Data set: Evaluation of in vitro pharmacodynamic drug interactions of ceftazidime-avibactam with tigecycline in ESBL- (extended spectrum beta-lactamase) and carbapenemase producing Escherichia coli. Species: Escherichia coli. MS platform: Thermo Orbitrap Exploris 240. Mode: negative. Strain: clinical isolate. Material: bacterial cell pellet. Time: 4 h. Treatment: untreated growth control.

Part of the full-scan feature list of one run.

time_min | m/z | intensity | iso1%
1.36 | 685.463 | 7.6e4 | -
1.37 | 143.108 | 2.1e6 | 8
1.37 | 114.934 | 1.1e5 | -
1.37 | 156.999 | 9.3e4 | -
1.37 | 270.111 | 8.3e4 | -
1.38 | 672.455 | 1.4e5 | -
1.38 | 162.983 | 1.0e5 | -
1.38 | 315.254 | 9.1e4 | -
1.38 | 694.988 | 8.3e4 | -
1.39 | 297.153 | 1.1e6 | 18
1.39 | 294.888 | 8.4e4 | -
1.39 | 420.976 | 7.8e4 | -
1.40 | 155.108 | 2.3e5 | -
1.40 | 263.129 | 2.0e5 | -
1.41 | 673.463 | 3.3e5 | -
1.41 | 241.084 | 1.5e5 | -
1.41 | 249.090 | 1.3e5 | -
1.41 | 293.127 | 1.2e5 | -
1.41 | 291.111 | 1.1e5 | -
1.41 | 169.124 | 1.0e5 | -
1.41 | 228.100 | 9.2e4 | -
1.41 | 282.111 | 9.2e4 | -
1.41 | 213.078 | 8.8e4 | -
1.42 | 66.010 | 1.2e6 | -
1.42 | 117.021 | 2.9e5 | -
1.42 | 203.094 | 1.1e5 | -
1.42 | 674.971 | 9.2e4 | -
1.42 | 280.132 | 7.5e4 | -
1.42 | 367.359 | 7.3e4 | -
1.43 | 291.200 | 2.3e5 | -
1.43 | 271.228 | 2.1e5 | -
1.43 | 84.020 | 1.1e5 | -
1.43 | 123.031 | 9.5e4 | -
1.44 | 687.478 | 5.2e5 | -
1.44 | 587.359 | 4.6e5 | 48
1.44 | 220.147 | 4.0e5 | -
1.44 | 106.026 | 2.6e5 | -
1.44 | 375.179 | 1.9e5 | -
1.44 | 201.113 | 1.7e5 | -
1.44 | 233.155 | 1.4e5 | -
1.44 | 431.211 | 1.4e5 | -
1.44 | 197.155 | 1.3e5 | -
1.44 | 297.171 | 1.1e5 | -
1.44 | 133.041 | 1.0e5 | -
1.45 | 221.155 | 1.7e6 | 18
1.45 | 100.999 | 9.8e5 | -
1.45 | 311.186 | 6.3e5 | 26
1.45 | 329.153 | 4.3e5 | 20
1.45 | 700.988 | 3.9e5 | 53
1.45 | 467.141 | 3.2e5 | 25
1.45 | 65.015 | 2.9e5 | -
1.45 | 137.036 | 2.0e5 | -
1.45 | 356.172 | 2.0e5 | -
1.45 | 146.047 | 1.8e5 | -
1.45 | 74.025 | 1.7e5 | -
1.45 | 715.004 | 1.6e5 | -
1.45 | 141.021 | 1.4e5 | -
1.45 | 93.046 | 1.3e5 | -
1.45 | 235.122 | 1.2e5 | -
1.45 | 150.031 | 1.2e5 | -
1.45 | 337.206 | 1.2e5 | -
1.45 | 692.514 | 9.7e4 | -
1.45 | 770.569 | 7.4e4 | -
1.45 | 111.056 | 7.3e4 | -
1.45 | 73.295 | 7.3e4 | -
1.46 | 92.025 | 2.0e6 | -
1.46 | 309.171 | 1.6e6 | 18
1.46 | 90.010 | 1.5e6 | -
1.46 | 99.020 | 1.4e6 | -
1.46 | 108.020 | 9.4e5 | -
1.46 | 69.009 | 9.3e5 | -
1.46 | 65.999 | 9.1e5 | -
1.46 | 67.030 | 8.8e5 | -
1.46 | 116.026 | 5.3e5 | -
1.46 | 104.026 | 5.3e5 | -
1.46 | 66.018 | 4.5e5 | -
1.46 | 79.030 | 3.9e5 | -
1.46 | 89.015 | 2.9e5 | -
1.46 | 93.010 | 2.7e5 | -
1.46 | 191.108 | 2.4e5 | -
1.46 | 120.020 | 2.2e5 | -
1.46 | 199.134 | 1.9e5 | -
1.46 | 64.007 | 1.7e5 | -
1.46 | 277.184 | 1.7e5 | -
1.46 | 140.047 | 1.3e5 | -
1.46 | 98.036 | 1.2e5 | -
1.46 | 132.020 | 1.1e5 | -
1.46 | 152.047 | 1.0e5 | -
1.46 | 84.009 | 9.2e4 | -
1.46 | 177.042 | 8.3e4 | -
1.46 | 137.047 | 8.1e4 | -
1.46 | 389.164 | 7.7e4 | -
1.46 | 156.005 | 7.3e4 | -
1.47 | 131.036 | 1.7e6 | 7
1.47 | 133.052 | 1.6e6 | 9
1.47 | 129.092 | 1.2e6 | 15
1.47 | 121.052 | 1.1e6 | -
1.47 | 68.014 | 1.1e6 | -
1.47 | 82.041 | 7.1e5 | -
1.47 | 122.036 | 7.0e5 | -
